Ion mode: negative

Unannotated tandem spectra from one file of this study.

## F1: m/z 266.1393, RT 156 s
<pre>
86.7358   1000
145.5317   846
221.2490   972
</pre>

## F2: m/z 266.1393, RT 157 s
<pre>
54.9054   383
61.9868   550
118.9680   418
217.9547   1000
258.7870   410
</pre>

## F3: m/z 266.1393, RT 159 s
<pre>
54.0704   509
61.9715   499
113.8765   455
147.0422   489
159.1507   469
206.2593   429
217.9468   562
217.9667   1000
228.1673   430
</pre>

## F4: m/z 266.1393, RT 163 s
<pre>
58.9324   558
61.9870   1000
107.1074   616
159.1779   695
182.8075   694
221.2455   751
</pre>

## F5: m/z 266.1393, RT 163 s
<pre>
61.9868   439
131.1176   281
142.8441   278
219.8434   1000
</pre>

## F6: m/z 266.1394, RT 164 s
<pre>
61.9871   294
68.0623   251
217.9474   365
217.9719   470
219.8455   1000
</pre>

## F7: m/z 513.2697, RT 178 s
<pre>
59.0127   324
71.0124   76
89.0229   105
100.1217   52
101.0232   343
102.9688   57
113.0230   83
119.0332   64
150.9078   60
161.0443   68
164.9707   59
221.2823   64
333.2067   86
503.1227   62
513.2673   1000
</pre>

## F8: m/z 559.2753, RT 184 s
<pre>
215.1029   1000
215.1329   710
228.0575   242
255.3102   224
304.2025   232
304.2844   216
513.2713   753
</pre>

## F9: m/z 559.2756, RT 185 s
<pre>
111.8717   969
159.1116   861
173.1581   909
179.8790   857
546.7466   851
548.9460   1000
</pre>

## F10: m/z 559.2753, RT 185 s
<pre>
99.8790   117
130.0413   104
215.1161   1000
239.2420   112
464.8092   113
513.2661   233
</pre>

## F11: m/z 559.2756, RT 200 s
<pre>
158.9886   803
191.9148   1000
198.7839   811
</pre>

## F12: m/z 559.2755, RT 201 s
<pre>
58.8817   226
60.2130   246
62.8450   296
65.8543   230
69.2870   271
80.4409   284
96.0918   251
217.7608   1000
225.6855   255
254.6321   228
275.5548   273
437.0925   251
</pre>

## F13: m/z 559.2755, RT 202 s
<pre>
72.0367   182
215.0974   642
215.1257   1000
304.2934   371
338.3403   214
486.4031   222
513.2711   415
</pre>

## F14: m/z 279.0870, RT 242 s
<pre>
64.9283   65
190.0262   106
191.0340   1000
203.1187   72
210.0379   66
214.9248   97
221.2771   67
279.0877   290
</pre>

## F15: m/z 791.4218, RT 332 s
<pre>
59.0125   670
71.0125   196
73.0282   127
85.0280   210
89.0231   68
101.0231   514
103.0385   71
113.0228   37
119.0340   39
131.0337   1000
201.8676   36
216.2549   219
329.2479   302
366.2843   40
423.3295   46
599.3622   80
701.4271   41
745.4196   67
</pre>

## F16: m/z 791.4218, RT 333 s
<pre>
57.0333   51
59.0125   1000
71.0125   235
72.9916   37
73.0282   137
83.0124   60
85.0283   212
89.0227   36
101.0230   323
128.1232   40
131.0338   338
168.8908   33
179.9128   39
196.8240   37
289.0275   34
329.2490   59
423.3298   245
</pre>

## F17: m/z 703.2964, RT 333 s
<pre>
59.0126   625
103.9672   496
119.8708   523
168.1668   472
221.2639   502
467.2779   1000
481.2251   604
594.9137   560
</pre>

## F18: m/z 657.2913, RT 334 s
<pre>
59.0125   209
61.9868   62
75.0476   49
106.8775   58
110.8519   59
113.9075   55
301.1807   83
349.0800   50
449.2686   236
467.2822   450
493.2574   205
507.6618   55
509.2870   355
511.2696   627
523.2300   69
551.2980   73
553.2803   1000
595.2867   255
</pre>

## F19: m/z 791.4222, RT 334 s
<pre>
58.3561   177
59.0125   1000
66.8212   166
79.3364   175
123.3396   174
131.4729   201
147.3987   202
255.5583   205
258.1743   206
393.1203   172
</pre>

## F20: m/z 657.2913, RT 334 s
<pre>
59.0126   1000
61.9871   198
158.9523   165
221.2737   184
230.8471   175
301.1807   189
303.1599   263
384.7949   194
419.2236   368
437.2324   659
481.2241   218
</pre>

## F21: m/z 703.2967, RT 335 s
<pre>
73.4138   649
221.2723   1000
225.8492   702
</pre>

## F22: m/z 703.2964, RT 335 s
<pre>
52.0720   923
79.9247   1000
88.0462   850
381.8129   932
416.1637   957
506.1269   893
</pre>

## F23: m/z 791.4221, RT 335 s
<pre>
59.0125   470
101.0229   376
131.0335   1000
202.1946   255
202.9462   243
246.1873   203
304.3076   252
387.2697   222
</pre>

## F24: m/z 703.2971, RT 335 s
<pre>
51.9862   905
70.0257   790
73.0761   857
230.0703   875
449.7849   1000
637.1174   999
</pre>

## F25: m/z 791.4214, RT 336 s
<pre>
59.0125   1000
83.0419   688
106.0178   768
172.9519   713
221.2671   991
475.6654   750
</pre>

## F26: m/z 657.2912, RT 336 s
<pre>
51.0180   550
51.0448   533
255.0724   619
304.2799   1000
363.9048   768
370.8660   749
467.2814   800
</pre>

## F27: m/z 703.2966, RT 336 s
<pre>
200.9410   742
213.1041   769
221.2668   913
504.8966   901
598.1243   1000
</pre>

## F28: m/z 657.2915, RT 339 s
<pre>
64.8990   765
128.1017   868
177.9808   876
275.9222   858
279.3278   902
412.7358   1000
474.3869   882
</pre>

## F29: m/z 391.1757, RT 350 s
<pre>
78.9576   1000
96.9678   86
159.8951   39
224.1288   43
</pre>

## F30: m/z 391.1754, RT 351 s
<pre>
78.9577   1000
96.9681   93
102.0700   53
193.7749   50
195.2211   50
199.9724   56
391.1811   252
</pre>
